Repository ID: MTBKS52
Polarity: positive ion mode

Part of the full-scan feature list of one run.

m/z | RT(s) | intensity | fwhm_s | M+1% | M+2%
417.245 | 863 | 2.1e1 | 9 | - | -
100.014 | 863 | 1.9e1 | 3 | - | -
115.966 | 863 | 2.6e1 | 16 | - | -
702.499 | 863 | 1.2e1 | 4 | - | -
518.469 | 863 | 1.2e1 | 4 | - | -
186.983 | 864 | 4.5e1 | 9 | - | -
145.956 | 864 | 2.6e1 | 11 | - | -
269.099 | 864 | 1.7e1 | 5 | - | -
243.887 | 864 | 3.6e1 | 7 | - | -
241.886 | 864 | 3.3e1 | 4 | - | -
505.261 | 865 | 5.6e1 | 8 | - | -
183.960 | 865 | 1.2e1 | 13 | - | -
550.538 | 865 | 9.9e0 | 3 | - | -
270.092 | 865 | 4.2e1 | 11 | - | -
143.962 | 866 | 6.0e1 | 18 | - | -
485.283 | 866 | 2.1e1 | 6 | - | -
224.988 | 866 | 1.1e1 | 7 | - | -
540.202 | 866 | 2.9e1 | 5 | - | -
508.480 | 866 | 1.0e1 | 5 | - | -
302.973 | 867 | 3.1e1 | 7 | - | -
443.335 | 867 | 1.6e1 | 6 | - | -
282.914 | 867 | 1.2e1 | 6 | - | -
286.899 | 867 | 9.5e0 | 4 | - | -
113.964 | 867 | 4.0e1 | 4 | - | -
378.361 | 867 | 1.3e1 | 5 | - | -
541.208 | 868 | 5.3e1 | 6 | - | -
422.386 | 868 | 1.8e1 | 5 | - | -
117.961 | 868 | 1.4e1 | 5 | - | -
505.253 | 868 | 5.5e1 | 3 | - | -
542.196 | 868 | 2.7e1 | 6 | - | -
182.965 | 869 | 6.1e1 | 14 | - | -
600.418 | 869 | 3.0e1 | 8 | - | -
536.195 | 869 | 1.8e1 | 8 | - | -
399.314 | 869 | 1.3e1 | 5 | - | -
138.980 | 869 | 1.4e1 | 10 | - | -
101.009 | 869 | 1.2e1 | 7 | - | -
467.271 | 870 | 4.7e1 | 8 | - | -
290.612 | 870 | 2.3e1 | 9 | - | -
601.432 | 870 | 2.2e1 | 9 | - | -
578.193 | 870 | 2.2e1 | 3 | - | -
128.954 | 870 | 1.3e1 | 5 | - | -
433.237 | 870 | 1.1e1 | 6 | - | -
102.128 | 870 | 9.2e0 | 4 | - | -
468.266 | 870 | 1.3e1 | 5 | - | -
156.989 | 870 | 1.1e1 | 7 | - | -
529.391 | 871 | 1.5e1 | 3 | - | -
101.510 | 871 | 1.4e1 | 3 | - | -
497.305 | 871 | 1.2e1 | 5 | - | -
511.216 | 871 | 1.0e1 | 4 | - | -
271.093 | 871 | 3.4e1 | 7 | 26 | -
165.988 | 871 | 2.5e1 | 7 | - | -
270.598 | 871 | 1.5e1 | 3 | - | -
182.194 | 871 | 1.4e1 | 10 | - | -
352.318 | 872 | 2.1e1 | 4 | - | -
641.123 | 872 | 1.2e1 | 10 | - | -
113.017 | 872 | 3.5e1 | 15 | - | -
304.977 | 872 | 1.6e1 | 5 | - | -
367.188 | 873 | 3.8e1 | 4 | - | -
271.097 | 873 | 3.7e1 | 6 | - | -
223.993 | 873 | 3.4e1 | 6 | - | -
552.546 | 873 | 1.0e1 | 5 | - | -
606.600 | 873 | 1.0e1 | 3 | - | -
449.261 | 873 | 3.7e1 | 5 | - | -
178.991 | 873 | 9.3e0 | 5 | - | -
540.195 | 874 | 2.6e1 | 3 | - | -
312.270 | 874 | 1.9e1 | 3 | - | -
408.364 | 874 | 1.1e1 | 3 | - | -
304.972 | 875 | 2.2e1 | 6 | - | -
338.338 | 875 | 1.6e1 | 4 | - | -
417.244 | 875 | 1.4e1 | 4 | - | -
537.195 | 875 | 3.8e1 | 8 | - | -
137.964 | 875 | 1.6e1 | 6 | - | -
110.521 | 875 | 9.9e0 | 14 | - | -
486.288 | 876 | 1.3e1 | 3 | - | -
540.207 | 876 | 2.6e1 | 4 | - | -
286.907 | 876 | 1.4e1 | 5 | - | -
114.015 | 876 | 1.2e1 | 3 | - | -
467.280 | 877 | 5.3e1 | 12 | - | -
302.982 | 877 | 4.5e1 | 10 | - | -
300.979 | 877 | 2.4e1 | 5 | - | -
102.128 | 877 | 1.3e1 | 3 | - | -
615.421 | 877 | 1.1e1 | 3 | - | -
494.463 | 877 | 1.0e1 | 5 | - | -
506.258 | 877 | 1.6e1 | 4 | - | -
142.993 | 878 | 2.6e1 | 7 | - | -
969.530 | 878 | 1.4e1 | 4 | - | -
140.958 | 878 | 1.1e1 | 8 | - | -
270.098 | 878 | 5.8e1 | 15 | - | -
574.539 | 878 | 1.3e1 | 4 | - | -
186.977 | 879 | 5.0e1 | 4 | - | -
156.995 | 879 | 1.0e1 | 7 | - | -
140.998 | 880 | 5.2e1 | 34 | - | -
494.477 | 880 | 1.5e1 | 3 | - | -
468.279 | 880 | 1.4e1 | 5 | - | -
314.281 | 881 | 5.1e1 | 20 | - | -
537.189 | 881 | 3.8e1 | 8 | - | -
269.092 | 881 | 2.3e1 | 2 | - | -
163.995 | 881 | 9.5e0 | 6 | - | -
543.203 | 881 | 2.9e1 | 3 | - | -
538.194 | 881 | 2.5e1 | 4 | - | -
144.987 | 881 | 2.3e1 | 8 | - | -
352.322 | 881 | 2.2e1 | 4 | - | -
389.143 | 881 | 2.0e1 | 3 | - | -
550.515 | 881 | 1.1e1 | 6 | - | -
542.419 | 881 | 9.1e0 | 4 | - | -
367.633 | 882 | 4.5e1 | 4 | - | -
113.967 | 882 | 3.6e1 | 20 | - | -
721.386 | 882 | 3.3e1 | 3 | - | -
383.689 | 882 | 1.9e1 | 3 | - | -
466.442 | 882 | 1.9e1 | 10 | - | -
165.994 | 882 | 1.7e1 | 4 | - | -
290.607 | 882 | 1.7e1 | 3 | - | -
639.103 | 882 | 1.6e1 | 4 | - | -
668.350 | 882 | 4.1e1 | 3 | - | -
158.963 | 882 | 2.4e1 | 4 | - | -
701.825 | 882 | 1.6e1 | 3 | - | -
696.360 | 882 | 1.3e1 | 3 | - | -
494.464 | 882 | 1.1e1 | 4 | - | -
967.554 | 883 | 1.7e1 | 5 | - | -
497.309 | 883 | 5.8e1 | 6 | - | -
727.475 | 883 | 5.2e1 | 5 | - | -
101.010 | 883 | 1.4e1 | 6 | - | -
512.498 | 883 | 1.1e1 | 5 | - | -
600.410 | 884 | 4.5e1 | 4 | - | -
354.333 | 884 | 2.3e1 | 4 | - | -
618.419 | 884 | 2.1e1 | 8 | - | -
811.377 | 884 | 1.9e1 | 6 | - | -
239.237 | 884 | 1.6e1 | 4 | - | -
763.370 | 884 | 1.5e1 | 5 | - | -
117.960 | 884 | 1.4e1 | 5 | - | -
634.401 | 884 | 1.3e1 | 7 | - | -
492.461 | 884 | 1.1e1 | 5 | - | -
507.269 | 884 | 4.2e1 | 4 | - | -
186.980 | 884 | 4.1e1 | 5 | - | -
449.261 | 884 | 4.1e1 | 10 | - | -
384.188 | 884 | 2.5e1 | 12 | - | -
115.965 | 885 | 2.5e1 | 15 | - | -
383.682 | 885 | 1.9e1 | 7 | - | -
312.265 | 885 | 1.9e1 | 12 | - | -
467.274 | 885 | 5.3e1 | 7 | - | -
314.277 | 885 | 4.4e1 | 4 | - | -
691.446 | 885 | 2.8e1 | 6 | - | -
138.977 | 885 | 1.3e1 | 6 | - | -
165.987 | 886 | 1.8e1 | 4 | - | -
494.481 | 886 | 1.3e1 | 4 | - | -
380.338 | 886 | 1.1e1 | 4 | - | -
270.596 | 886 | 2.0e1 | 7 | - | -
508.483 | 886 | 1.4e1 | 3 | - | -
634.620 | 887 | 1.3e1 | 4 | - | -
270.098 | 887 | 5.7e1 | 16 | - | -
673.436 | 887 | 5.5e1 | 6 | - | -
113.964 | 887 | 3.6e1 | 3 | - | -
137.966 | 887 | 1.4e1 | 3 | - | -
682.144 | 887 | 9.1e0 | 4 | - | -
433.237 | 888 | 2.0e1 | 4 | - | -
564.547 | 888 | 1.8e1 | 11 | - | -
271.095 | 889 | 3.5e1 | 9 | - | -
602.556 | 889 | 1.4e1 | 4 | - | -
484.499 | 889 | 1.4e1 | 4 | - | -
594.600 | 889 | 1.2e1 | 6 | - | -
354.344 | 889 | 3.1e1 | 4 | - | -
543.199 | 889 | 3.0e1 | 9 | - | -
580.205 | 889 | 2.4e1 | 11 | 49 | -
559.401 | 889 | 1.9e1 | 4 | - | -
967.551 | 889 | 1.5e1 | 3 | - | -
582.216 | 889 | 1.4e1 | 4 | - | -
537.191 | 890 | 5.7e1 | 16 | 43 | -
243.889 | 890 | 5.0e1 | 25 | - | -
142.994 | 890 | 2.7e1 | 4 | - | -
501.385 | 890 | 1.2e1 | 6 | - | -
454.229 | 890 | 3.8e1 | 5 | - | -
101.072 | 890 | 3.1e1 | 26 | - | -
536.509 | 890 | 2.4e1 | 3 | - | -
144.986 | 890 | 2.4e1 | 7 | - | -
291.609 | 890 | 1.7e1 | 3 | - | -
468.272 | 890 | 1.6e1 | 5 | - | -
300.983 | 891 | 2.6e1 | 4 | - | -
578.202 | 891 | 2.1e1 | 4 | - | -
454.740 | 891 | 1.6e1 | 5 | - | -
466.268 | 891 | 5.4e1 | 4 | - | -
241.888 | 891 | 4.6e1 | 12 | - | -
509.421 | 891 | 3.9e1 | 5 | - | -
689.497 | 891 | 2.0e1 | 4 | - | -
564.532 | 891 | 1.6e1 | 3 | - | -
527.424 | 891 | 1.6e1 | 5 | - | -
137.969 | 891 | 1.2e1 | 3 | - | -
380.344 | 891 | 1.2e1 | 8 | - | -
448.256 | 892 | 6.2e1 | 12 | - | -
873.514 | 892 | 5.0e1 | 5 | 57 | -
467.278 | 892 | 4.7e1 | 15 | - | -
639.110 | 892 | 2.3e1 | 4 | - | -
674.440 | 892 | 1.9e1 | 3 | - | -
313.907 | 892 | 1.1e1 | 3 | - | -
302.979 | 892 | 5.0e1 | 11 | - | -
687.134 | 892 | 1.5e1 | 5 | - | -
618.437 | 892 | 1.4e1 | 5 | - | -
1023.469 | 892 | 1.3e1 | 7 | - | -
140.954 | 893 | 1.3e1 | 11 | - | -
314.276 | 894 | 4.7e1 | 3 | - | -
115.970 | 894 | 3.2e1 | 5 | - | -
101.069 | 894 | 2.7e1 | 4 | - | -
146.986 | 894 | 1.5e1 | 9 | - | -
163.988 | 894 | 1.4e1 | 4 | - | -
304.980 | 894 | 2.1e1 | 6 | - | -
550.539 | 894 | 2.0e1 | 5 | - | -
604.584 | 894 | 1.4e1 | 3 | - | -
617.426 | 895 | 3.3e1 | 5 | - | -
485.289 | 895 | 3.1e1 | 5 | - | -
269.092 | 895 | 1.9e1 | 3 | - | -
100.957 | 895 | 1.4e1 | 4 | - | -
239.236 | 895 | 1.1e1 | 6 | - | -
601.411 | 895 | 2.3e1 | 5 | - | -
466.261 | 896 | 4.1e1 | 4 | - | -
178.992 | 896 | 1.5e1 | 5 | - | -
548.506 | 896 | 1.5e1 | 5 | - | -
478.432 | 896 | 1.2e1 | 9 | - | -
290.606 | 896 | 1.9e1 | 3 | - | -
312.265 | 896 | 1.9e1 | 2 | - | -
518.461 | 896 | 1.8e1 | 6 | - | -
606.592 | 896 | 1.6e1 | 6 | - | -
641.122 | 896 | 1.3e1 | 5 | - | -
600.423 | 897 | 4.6e1 | 13 | - | -
546.498 | 897 | 1.8e1 | 6 | - | -
538.530 | 897 | 1.6e1 | 7 | - | -
110.521 | 897 | 1.3e1 | 9 | - | -
536.197 | 897 | 2.0e1 | 5 | - | -
506.254 | 897 | 1.5e1 | 4 | - | -
484.483 | 897 | 1.3e1 | 7 | - | -
560.520 | 897 | 1.2e1 | 5 | - | -
241.885 | 898 | 5.4e1 | 14 | - | -
578.580 | 898 | 2.1e1 | 4 | - | -
125.972 | 898 | 1.4e1 | 11 | - | -
124.966 | 898 | 1.3e1 | 7 | - | -
144.983 | 898 | 4.2e1 | 6 | - | -
639.143 | 898 | 2.5e1 | 7 | - | -
453.782 | 898 | 2.1e1 | 4 | - | -
506.477 | 898 | 2.1e1 | 6 | - | -
532.495 | 898 | 1.7e1 | 6 | - | -
540.544 | 898 | 1.5e1 | 8 | - | -
554.557 | 898 | 1.3e1 | 5 | - | -
241.889 | 899 | 5.1e1 | 9 | - | -
284.918 | 899 | 3.6e1 | 13 | - | -
580.209 | 899 | 2.9e1 | 7 | - | -
508.263 | 899 | 1.9e1 | 4 | - | -
594.594 | 899 | 1.6e1 | 4 | - | -
165.992 | 899 | 4.5e1 | 11 | - | -
145.957 | 899 | 4.2e1 | 9 | - | -
313.904 | 899 | 2.6e1 | 5 | - | -
608.619 | 899 | 1.8e1 | 6 | - | -
512.510 | 899 | 1.6e1 | 10 | - | -
394.344 | 899 | 1.2e1 | 4 | - | -
494.470 | 900 | 1.9e1 | 7 | - | -
592.570 | 900 | 1.9e1 | 6 | - | -
511.508 | 900 | 1.4e1 | 8 | - | -
620.586 | 900 | 1.4e1 | 4 | - | -
244.889 | 900 | 1.4e1 | 5 | - | -
256.919 | 900 | 1.3e1 | 5 | - | -
142.994 | 900 | 3.2e1 | 10 | - | -
485.283 | 900 | 3.2e1 | 11 | - | -
578.191 | 900 | 2.6e1 | 11 | - | -
548.513 | 900 | 2.1e1 | 4 | - | -
622.636 | 900 | 1.4e1 | 5 | - | -
448.251 | 901 | 3.5e1 | 4 | - | -
245.884 | 901 | 3.2e1 | 8 | - | -
376.321 | 901 | 4.6e1 | 2 | - | -
520.477 | 901 | 2.4e1 | 6 | - | -
146.977 | 901 | 1.9e1 | 3 | - | -
117.966 | 902 | 2.1e1 | 6 | - | -
291.618 | 902 | 1.5e1 | 3 | - | -
634.634 | 902 | 1.4e1 | 6 | - | -
606.590 | 902 | 1.3e1 | 3 | - | -
568.572 | 902 | 1.5e1 | 10 | - | -
354.928 | 902 | 1.2e1 | 7 | - | -
449.269 | 903 | 3.4e1 | 8 | - | -
829.518 | 903 | 3.1e1 | 8 | - | -
435.092 | 903 | 2.8e1 | 4 | - | -
520.492 | 903 | 2.4e1 | 7 | - | -
281.255 | 903 | 1.6e1 | 4 | - | -
596.630 | 903 | 1.4e1 | 4 | - | -
102.130 | 903 | 1.3e1 | 6 | - | -
774.527 | 903 | 1.2e1 | 5 | - | -
539.527 | 903 | 1.0e1 | 4 | - | -
263.246 | 903 | 5.4e1 | 6 | - | -
730.514 | 903 | 3.5e1 | 8 | - | -
138.979 | 903 | 3.1e1 | 7 | - | -
341.164 | 903 | 2.4e1 | 2 | - | -
245.230 | 903 | 2.3e1 | 3 | - | -
496.478 | 904 | 2.5e1 | 10 | - | -
313.914 | 904 | 2.3e1 | 3 | - | -
580.581 | 904 | 2.2e1 | 13 | - | -
560.517 | 904 | 1.9e1 | 8 | - | -
532.489 | 904 | 1.6e1 | 5 | - | -
620.624 | 904 | 1.4e1 | 4 | - | -
591.567 | 904 | 1.0e1 | 5 | - | -
100.961 | 904 | 2.4e1 | 10 | - | -
103.960 | 904 | 1.9e1 | 6 | - | -
570.487 | 904 | 1.2e1 | 4 | - | -
156.994 | 905 | 3.4e1 | 8 | - | -
508.488 | 905 | 2.8e1 | 4 | - | -
511.508 | 905 | 1.4e1 | 8 | - | -
715.186 | 905 | 1.4e1 | 6 | - | -
109.021 | 905 | 1.1e1 | 15 | - | -
314.279 | 906 | 5.0e1 | 10 | - | -
302.980 | 906 | 3.3e1 | 9 | - | -
594.599 | 906 | 2.6e1 | 5 | - | -
494.810 | 906 | 2.5e1 | 3 | - | -
482.470 | 906 | 2.3e1 | 5 | - | -
606.598 | 906 | 2.1e1 | 2 | - | -
608.607 | 906 | 2.1e1 | 8 | - | -
167.985 | 906 | 2.0e1 | 10 | - | -
125.970 | 906 | 1.4e1 | 6 | - | -
243.886 | 906 | 6.2e1 | 11 | - | -
533.425 | 906 | 6.1e1 | 7 | - | -
592.577 | 906 | 3.0e1 | 12 | - | -
338.343 | 906 | 2.9e1 | 18 | - | -
282.909 | 906 | 1.5e1 | 3 | - | -
101.969 | 906 | 1.5e1 | 6 | - | -
650.644 | 906 | 1.2e1 | 7 | - | -
109.524 | 906 | 1.2e1 | 5 | - | -
165.991 | 907 | 5.3e1 | 6 | - | -
101.508 | 907 | 3.7e1 | 12 | - | -
117.962 | 907 | 3.4e1 | 16 | - | -
110.520 | 907 | 2.3e1 | 7 | - | -
536.182 | 907 | 1.5e1 | 5 | - | -
581.579 | 907 | 1.3e1 | 6 | - | -
186.981 | 907 | 6.3e1 | 9 | - | -
620.261 | 907 | 6.1e1 | 3 | - | -
736.462 | 907 | 5.5e1 | 5 | - | -
713.476 | 907 | 4.5e1 | 3 | - | -
282.279 | 908 | 5.9e1 | 3 | - | -
538.544 | 908 | 2.6e1 | 4 | - | -
146.982 | 908 | 2.4e1 | 8 | - | -
183.967 | 908 | 2.3e1 | 2 | - | -
542.203 | 908 | 1.8e1 | 4 | - | -
102.507 | 908 | 1.3e1 | 9 | - | -
137.968 | 908 | 3.2e1 | 11 | - | -
110.522 | 908 | 2.6e1 | 8 | - | -
385.205 | 908 | 2.3e1 | 5 | - | -
576.537 | 908 | 2.2e1 | 3 | - | -
286.899 | 908 | 1.7e1 | 4 | - | -
507.479 | 908 | 1.1e1 | 6 | - | -
564.545 | 909 | 2.9e1 | 6 | - | -
590.561 | 909 | 2.0e1 | 8 | - | -
518.481 | 909 | 1.9e1 | 7 | - | -
634.611 | 909 | 1.5e1 | 5 | - | -
550.536 | 909 | 3.0e1 | 5 | - | -
449.263 | 909 | 2.3e1 | 3 | - | -
145.959 | 910 | 5.4e1 | 13 | - | -
543.207 | 910 | 2.8e1 | 5 | - | -
508.497 | 910 | 2.7e1 | 5 | - | -
178.993 | 910 | 2.2e1 | 4 | - | -
239.240 | 910 | 2.1e1 | 9 | - | -
480.457 | 910 | 1.9e1 | 7 | - | -
242.880 | 910 | 1.5e1 | 5 | - | -
453.787 | 910 | 4.4e1 | 10 | - | -
101.010 | 910 | 3.8e1 | 43 | - | -
485.293 | 910 | 2.7e1 | 4 | - | -
336.326 | 910 | 1.5e1 | 5 | - | -
523.493 | 910 | 1.4e1 | 5 | - | -
641.149 | 910 | 1.2e1 | 5 | - | -
144.985 | 911 | 5.2e1 | 11 | - | -
158.965 | 911 | 4.6e1 | 11 | - | -
114.017 | 911 | 2.9e1 | 20 | - | -
593.582 | 911 | 1.3e1 | 5 | - | -
578.561 | 911 | 3.0e1 | 7 | - | -
540.201 | 911 | 2.8e1 | 3 | - | -
682.155 | 911 | 1.5e1 | 9 | - | -
142.990 | 912 | 5.0e1 | 14 | - | -
146.985 | 912 | 3.1e1 | 8 | - | -
494.474 | 912 | 2.4e1 | 2 | - | -
167.984 | 912 | 1.9e1 | 5 | - | -
634.637 | 912 | 1.7e1 | 5 | - | -
125.974 | 912 | 1.7e1 | 6 | - | -
478.444 | 912 | 1.2e1 | 5 | - | -
522.496 | 912 | 2.8e1 | 9 | - | -
497.499 | 912 | 1.5e1 | 6 | - | -
582.228 | 912 | 1.5e1 | 3 | - | -
113.518 | 912 | 1.5e1 | 4 | - | -
207.018 | 912 | 1.4e1 | 5 | - | -
609.625 | 912 | 1.2e1 | 4 | - | -
103.958 | 913 | 1.6e1 | 6 | - | -
102.129 | 913 | 1.1e1 | 5 | - | -
538.535 | 913 | 3.3e1 | 5 | - | -
112.970 | 913 | 2.0e1 | 4 | - | -
122.967 | 913 | 1.4e1 | 5 | - | -
495.819 | 913 | 1.0e1 | 3 | - | -
633.420 | 914 | 4.0e1 | 3 | - | -
494.801 | 914 | 3.3e1 | 8 | - | -
601.421 | 914 | 3.2e1 | 4 | 59 | -
100.960 | 914 | 2.9e1 | 3 | - | -
648.633 | 914 | 1.7e1 | 8 | - | -
314.279 | 914 | 4.2e1 | 13 | - | -
616.414 | 914 | 3.6e1 | 5 | - | -
536.511 | 914 | 3.4e1 | 5 | - | -
546.508 | 914 | 3.3e1 | 6 | - | -
551.522 | 914 | 1.8e1 | 8 | - | -
304.976 | 914 | 1.1e1 | 5 | - | -
101.509 | 915 | 4.1e1 | 32 | - | -
552.546 | 915 | 4.1e1 | 12 | - | -
302.979 | 915 | 3.1e1 | 6 | - | -
